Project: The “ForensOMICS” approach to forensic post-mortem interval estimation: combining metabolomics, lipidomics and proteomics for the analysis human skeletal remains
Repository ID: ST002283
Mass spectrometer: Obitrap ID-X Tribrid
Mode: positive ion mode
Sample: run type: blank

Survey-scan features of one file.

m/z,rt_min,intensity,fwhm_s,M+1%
752.516,9.92,1.8e5,5,-
602.944,9.92,1.8e5,4,-
931.636,9.92,1.7e5,3,-
597.752,9.93,3.7e5,2,-
777.577,9.93,2.5e5,5,-
550.921,9.94,1.8e5,4,-
534.721,9.94,1.9e5,10,-
773.538,9.96,1.8e5,3,-
835.619,9.98,2.0e5,13,-
945.652,10.01,3.0e5,3,-
583.411,10.01,4.2e5,1,-
622.440,10.01,4.2e5,1,-
656.454,10.01,3.1e5,1,-
497.388,10.01,3.1e5,2,-
612.504,10.01,3.0e5,2,-
578.748,10.01,2.6e5,2,-
608.098,10.01,2.0e5,3,-
990.179,10.01,2.0e5,4,-
665.420,10.01,1.7e5,2,-
378.332,10.01,1.7e5,6,-
953.648,10.01,1.7e5,2,-
504.368,10.04,1.8e5,5,-
642.112,10.06,2.0e5,6,-
504.702,10.06,1.9e5,3,-
847.293,10.07,2.8e5,3,59
846.292,10.07,1.9e5,4,-
613.096,10.10,1.8e5,1,-
598.489,10.16,2.5e5,6,-
510.034,10.16,2.1e5,5,-
683.500,10.16,1.8e5,6,-
554.463,10.17,4.2e5,3,30
642.515,10.17,1.9e5,8,-
583.076,10.17,3.7e5,10,-
641.778,10.17,2.2e5,12,-
700.557,10.19,3.1e5,4,-
514.392,10.19,2.8e5,2,-
525.043,10.19,2.1e5,3,-
470.853,10.19,2.1e5,14,-
849.598,10.19,1.9e5,3,-
429.319,10.19,1.9e5,13,-
1010.307,10.20,2.3e5,4,-
378.331,10.20,1.9e5,3,-
1008.307,10.20,3.0e5,3,-
985.275,10.20,2.8e5,4,44
1009.307,10.22,2.4e5,3,-
441.330,10.27,1.8e5,5,-
598.086,10.27,2.6e5,6,-
485.357,10.28,1.7e5,10,-
848.631,10.29,1.7e5,9,-
924.140,10.30,4.7e5,2,-
921.691,10.30,3.0e5,7,-
637.115,10.30,3.0e5,3,-
531.387,10.30,2.1e5,4,-
888.613,10.30,1.8e5,4,-
1170.856,10.30,1.7e5,4,-
627.437,10.30,2.5e5,6,-
443.336,10.31,2.3e5,3,-
514.377,10.32,1.9e5,4,-
509.699,10.33,3.1e5,2,-
480.390,10.38,2.9e5,1,-
946.153,10.38,2.6e5,2,-
705.514,10.38,2.1e5,8,-
558.448,10.38,1.9e5,1,-
712.645,10.39,5.2e5,4,43
539.384,10.39,4.1e5,3,66
651.122,10.39,4.0e5,2,-
640.536,10.39,3.2e5,3,37
554.392,10.39,3.0e5,2,-
665.797,10.39,3.0e5,3,-
594.947,10.39,2.9e5,2,-
684.614,10.39,2.6e5,5,40
578.747,10.39,2.4e5,2,-
613.095,10.40,2.0e5,2,-
583.076,10.42,3.2e5,1,-
563.738,10.42,4.3e5,2,-
721.578,10.44,3.3e5,4,51
487.361,10.44,2.1e5,5,-
642.515,10.44,1.7e5,4,-
651.456,10.45,3.4e5,5,-
597.752,10.46,3.7e5,1,-
519.712,10.47,2.4e5,1,-
534.388,10.49,3.3e5,11,-
598.419,10.50,2.8e5,5,-
576.535,10.50,2.6e5,3,-
504.368,10.50,2.0e5,2,-
461.365,10.50,1.8e5,4,-
967.664,10.50,1.7e5,6,-
524.709,10.51,3.1e5,10,-
1082.325,10.55,3.5e5,4,87
1060.293,10.55,1.9e5,4,37
539.719,10.56,2.1e5,2,-
429.319,10.58,1.9e5,1,-
909.622,10.58,2.2e5,4,-
593.088,10.60,4.6e5,2,-
683.500,10.60,1.7e5,13,-
578.747,10.63,2.3e5,3,-
642.515,10.63,1.8e5,13,-
717.556,10.64,2.0e5,3,-
554.463,10.64,3.8e5,5,-
779.049,10.64,2.6e5,3,-
